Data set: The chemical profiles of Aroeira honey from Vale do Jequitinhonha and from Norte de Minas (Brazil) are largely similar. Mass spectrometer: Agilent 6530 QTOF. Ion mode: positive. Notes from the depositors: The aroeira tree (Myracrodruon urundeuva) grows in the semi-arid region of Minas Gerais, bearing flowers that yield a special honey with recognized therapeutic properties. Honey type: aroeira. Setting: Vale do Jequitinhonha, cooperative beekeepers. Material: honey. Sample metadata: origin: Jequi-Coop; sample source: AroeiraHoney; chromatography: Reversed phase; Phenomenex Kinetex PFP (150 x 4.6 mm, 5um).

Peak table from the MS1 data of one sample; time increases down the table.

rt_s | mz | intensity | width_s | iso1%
190 | 331.102 | 1.0e3 | 20 | -
190 | 360.158 | 9.3e2 | 4 | -
190 | 174.991 | 1.4e3 | 8 | -
190 | 203.097 | 1.3e3 | 3 | -
190 | 104.007 | 1.3e3 | 13 | -
190 | 142.995 | 1.2e3 | 8 | -
190 | 239.014 | 1.1e3 | 6 | -
190 | 263.057 | 9.8e2 | 6 | -
190 | 142.950 | 9.5e2 | 6 | -
191 | 167.033 | 1.9e3 | 13 | -
191 | 144.980 | 1.5e3 | 14 | -
191 | 303.124 | 1.3e3 | 7 | -
191 | 185.042 | 1.3e3 | 13 | -
191 | 141.957 | 9.4e2 | 6 | -
191 | 288.109 | 9.3e2 | 5 | -
192 | 349.108 | 1.6e3 | 7 | -
192 | 260.114 | 1.6e3 | 6 | -
192 | 159.022 | 1.2e3 | 11 | -
192 | 133.927 | 9.6e2 | 16 | -
192 | 161.022 | 9.5e2 | 4 | -
192 | 286.089 | 1.2e3 | 2 | -
192 | 427.074 | 9.8e2 | 12 | -
193 | 254.995 | 1.8e3 | 13 | -
193 | 249.046 | 1.3e3 | 14 | -
193 | 127.072 | 1.2e3 | 6 | -
193 | 256.992 | 1.0e3 | 5 | -
193 | 383.080 | 9.5e2 | 11 | -
193 | 114.065 | 1.1e3 | 10 | -
194 | 114.948 | 2.3e3 | 10 | -
194 | 196.952 | 1.8e3 | 14 | -
194 | 162.075 | 1.4e3 | 4 | -
194 | 174.113 | 1.3e3 | 5 | -
194 | 305.122 | 1.2e3 | 6 | -
194 | 182.993 | 1.1e3 | 8 | -
194 | 292.148 | 9.8e2 | 4 | -
194 | 122.097 | 2.9e3 | 3 | -
194 | 301.194 | 1.1e3 | 6 | -
194 | 382.090 | 1.1e3 | 6 | -
194 | 156.961 | 1.1e3 | 4 | -
194 | 112.048 | 9.3e2 | 4 | -
195 | 149.061 | 1.9e3 | 6 | -
195 | 407.119 | 1.8e3 | 6 | -
195 | 109.943 | 1.2e3 | 7 | -
195 | 303.148 | 1.0e3 | 9 | -
195 | 287.076 | 1.0e3 | 19 | -
195 | 315.158 | 1.7e3 | 6 | -
195 | 246.132 | 1.5e3 | 7 | -
195 | 298.107 | 1.2e3 | 8 | -
196 | 297.240 | 1.8e3 | 12 | -
196 | 143.019 | 1.3e3 | 8 | -
196 | 273.185 | 1.1e3 | 24 | -
196 | 311.142 | 9.7e2 | 16 | -
196 | 329.172 | 2.0e3 | 14 | -
197 | 309.051 | 1.0e3 | 10 | -
197 | 215.013 | 1.0e3 | 3 | -
197 | 128.986 | 1.0e3 | 5 | -
197 | 273.224 | 9.5e2 | 6 | -
197 | 353.303 | 1.7e3 | 4 | -
198 | 216.977 | 1.3e3 | 6 | -
198 | 345.061 | 1.3e3 | 8 | -
198 | 122.970 | 1.1e3 | 5 | -
198 | 309.121 | 1.1e3 | 5 | -
198 | 349.114 | 1.1e3 | 3 | -
198 | 175.920 | 1.0e3 | 19 | -
198 | 279.162 | 1.6e3 | 8 | -
198 | 114.997 | 1.3e3 | 8 | -
198 | 126.066 | 1.3e3 | 4 | -
198 | 241.028 | 1.1e3 | 10 | -
198 | 203.102 | 1.0e3 | 3 | -
198 | 114.970 | 1.0e3 | 8 | -
199 | 112.956 | 1.3e3 | 10 | -
199 | 100.955 | 1.1e3 | 4 | -
199 | 141.956 | 1.0e3 | 3 | -
199 | 250.085 | 9.9e2 | 12 | -
200 | 259.081 | 2.3e3 | 6 | -
200 | 180.975 | 1.5e3 | 13 | -
200 | 116.931 | 1.2e3 | 33 | -
200 | 172.098 | 2.6e3 | 4 | -
200 | 142.087 | 2.4e3 | 4 | -
200 | 464.374 | 1.9e3 | 5 | 44
200 | 207.032 | 1.1e3 | 12 | -
200 | 338.344 | 1.0e3 | 9 | -
200 | 114.967 | 1.0e3 | 5 | -
201 | 217.068 | 3.0e3 | 3 | -
201 | 381.088 | 1.6e3 | 4 | -
201 | 125.024 | 1.4e3 | 5 | -
202 | 243.941 | 1.0e3 | 13 | -
202 | 286.090 | 1.0e3 | 7 | -
202 | 333.117 | 3.1e3 | 3 | -
202 | 424.181 | 2.5e3 | 4 | -
202 | 186.113 | 2.2e3 | 3 | -
202 | 140.107 | 2.1e3 | 3 | -
202 | 319.100 | 1.5e3 | 6 | -
202 | 382.142 | 1.4e3 | 2 | -
202 | 361.077 | 1.4e3 | 2 | -
202 | 305.120 | 1.0e3 | 4 | -
202 | 310.135 | 9.5e2 | 3 | -
202 | 275.072 | 9.4e2 | 3 | -
203 | 182.081 | 3.5e3 | 2 | -
203 | 122.096 | 3.3e3 | 3 | -
203 | 150.078 | 3.1e3 | 2 | -
203 | 130.086 | 2.9e3 | 3 | -
203 | 274.129 | 2.6e3 | 3 | -
203 | 451.142 | 2.3e3 | 2 | -
203 | 256.154 | 2.2e3 | 5 | -
203 | 200.128 | 1.9e3 | 4 | -
203 | 346.113 | 1.9e3 | 3 | -
203 | 276.092 | 1.8e3 | 5 | -
203 | 290.160 | 1.8e3 | 6 | -
203 | 361.111 | 1.7e3 | 11 | -
203 | 509.148 | 1.6e3 | 4 | -
203 | 126.056 | 1.5e3 | 2 | -
203 | 380.194 | 1.5e3 | 3 | -
203 | 136.075 | 1.3e3 | 3 | -
203 | 154.049 | 1.3e3 | 2 | -
203 | 377.108 | 1.2e3 | 3 | -
203 | 107.070 | 1.2e3 | 6 | -
203 | 378.176 | 1.2e3 | 4 | -
203 | 320.171 | 1.1e3 | 4 | -
203 | 423.087 | 1.1e3 | 3 | -
203 | 146.061 | 1.0e3 | 3 | -
203 | 287.072 | 1.0e3 | 8 | -
203 | 525.143 | 9.8e2 | 4 | -
203 | 123.045 | 9.4e2 | 5 | -
203 | 296.076 | 3.8e3 | 3 | -
203 | 160.133 | 3.0e3 | 3 | -
203 | 114.057 | 2.7e3 | 2 | -
203 | 192.067 | 2.6e3 | 2 | -
203 | 158.119 | 2.5e3 | 2 | -
203 | 476.139 | 2.1e3 | 2 | -
203 | 491.135 | 2.1e3 | 3 | -
203 | 331.100 | 2.1e3 | 3 | -
203 | 437.126 | 2.0e3 | 4 | -
203 | 367.113 | 1.7e3 | 5 | -
203 | 164.070 | 1.7e3 | 2 | -
203 | 421.128 | 1.6e3 | 3 | -
203 | 317.083 | 1.6e3 | 5 | -
203 | 210.076 | 1.4e3 | 4 | -
203 | 144.065 | 1.4e3 | 3 | -
203 | 130.992 | 1.4e3 | 16 | -
203 | 142.123 | 1.2e3 | 3 | -
203 | 240.019 | 1.1e3 | 3 | -
203 | 393.095 | 1.0e3 | 6 | -
203 | 305.086 | 9.9e2 | 4 | -
204 | 231.085 | 1.5e3 | 9 | -
204 | 158.153 | 1.4e3 | 4 | -
204 | 297.241 | 1.4e3 | 14 | -
204 | 102.129 | 1.4e3 | 8 | -
204 | 214.110 | 1.1e3 | 3 | -
204 | 152.071 | 1.7e3 | 5 | -
204 | 247.077 | 1.4e3 | 3 | -
204 | 125.927 | 1.4e3 | 9 | -
204 | 219.016 | 1.1e3 | 8 | -
204 | 415.074 | 1.1e3 | 3 | -
205 | 345.060 | 2.1e3 | 3 | -
205 | 114.065 | 1.2e3 | 4 | -
205 | 146.082 | 1.1e3 | 16 | -
205 | 146.096 | 9.6e2 | 4 | -
206 | 275.108 | 1.5e3 | 3 | -
206 | 234.150 | 1.2e3 | 5 | -
206 | 353.304 | 1.1e3 | 4 | -
207 | 254.996 | 1.4e3 | 15 | -
207 | 180.975 | 1.4e3 | 13 | -
207 | 141.002 | 1.2e3 | 15 | -
207 | 441.298 | 1.1e3 | 38 | -
207 | 137.965 | 9.5e2 | 23 | -
208 | 116.071 | 3.2e3 | 7 | -
208 | 126.968 | 1.0e3 | 12 | -
208 | 122.966 | 2.1e3 | 20 | -
208 | 152.982 | 1.5e3 | 8 | -
208 | 142.907 | 1.1e3 | 7 | -
208 | 198.932 | 9.3e2 | 15 | -
209 | 134.060 | 1.5e3 | 6 | -
209 | 125.023 | 1.1e3 | 29 | -
209 | 156.961 | 9.8e2 | 5 | -
209 | 179.070 | 9.4e2 | 12 | -
210 | 240.943 | 2.5e3 | 72 | -
210 | 415.075 | 1.0e3 | 9 | -
210 | 142.950 | 1.2e3 | 5 | -
211 | 106.973 | 1.1e3 | 12 | -
211 | 414.270 | 2.1e3 | 37 | -
211 | 254.994 | 1.4e3 | 11 | -
212 | 149.058 | 1.3e3 | 4 | -
212 | 241.030 | 1.2e3 | 3 | -
212 | 141.003 | 1.1e3 | 3 | -
212 | 175.922 | 1.1e3 | 10 | -
214 | 105.033 | 1.2e3 | 6 | -
214 | 126.971 | 1.0e3 | 9 | -
215 | 142.946 | 1.2e3 | 8 | -
215 | 441.802 | 1.1e3 | 25 | -
217 | 106.974 | 1.1e3 | 8 | -
217 | 102.945 | 9.6e2 | 10 | -
217 | 265.021 | 1.9e3 | 5 | -
217 | 144.982 | 1.2e3 | 19 | -
217 | 116.930 | 1.1e3 | 25 | -
217 | 233.137 | 1.1e3 | 12 | -
217 | 193.930 | 9.2e2 | 15 | -
218 | 270.967 | 1.3e3 | 5 | -
218 | 243.940 | 1.0e3 | 12 | -
218 | 110.072 | 2.1e3 | 6 | -
